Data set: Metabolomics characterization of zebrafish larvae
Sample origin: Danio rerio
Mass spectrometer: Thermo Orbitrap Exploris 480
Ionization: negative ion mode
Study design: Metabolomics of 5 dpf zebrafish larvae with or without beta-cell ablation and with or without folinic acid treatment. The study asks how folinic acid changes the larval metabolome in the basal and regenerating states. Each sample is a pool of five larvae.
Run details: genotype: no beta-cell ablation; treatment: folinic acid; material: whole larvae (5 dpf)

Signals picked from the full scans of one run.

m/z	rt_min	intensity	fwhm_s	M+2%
345.016	9.57	2.4e5	3	-
265.075	9.57	1.9e5	3	-
292.011	9.57	1.8e5	3	-
267.046	9.57	1.3e5	3	-
456.018	9.57	7.6e4	3	-
335.034	9.57	5.9e4	3	-
92.011	9.60	8.3e4	3	-
112.986	9.61	4.7e5	4	-
142.975	9.61	4.0e5	11	-
96.970	9.61	2.9e5	4	-
119.035	9.61	2.2e5	11	-
99.006	9.61	1.7e5	7	-
139.976	9.61	1.5e5	11	-
83.025	9.61	1.2e5	6	-
171.027	9.63	1.8e5	6	-
178.973	9.63	1.7e5	9	-
336.971	9.63	1.1e5	10	-
134.047	9.64	9.2e4	9	-
96.970	9.72	3.6e5	10	-
93.009	9.72	1.4e5	4	-
121.030	9.73	2.3e5	14	-
75.009	9.73	1.6e5	6	-
103.015	9.73	1.4e5	36	-
120.032	9.77	2.2e5	7	-
116.929	9.80	9.2e4	9	-
96.970	9.82	3.0e5	4	-
98.025	9.82	1.5e5	6	-
93.009	9.84	2.1e5	10	-
98.025	9.86	7.2e4	9	-
85.004	9.92	4.8e5	16	-
96.970	9.92	4.3e5	11	-
112.986	9.92	2.5e5	13	-
94.981	9.92	1.1e5	18	-
83.025	9.92	9.4e4	6	-
124.002	9.93	2.9e5	18	-
119.035	9.93	2.3e5	15	-
116.929	9.93	1.7e5	4	-
93.009	9.95	1.6e5	4	-
88.004	9.95	8.7e4	14	-
121.030	9.96	1.9e5	3	-
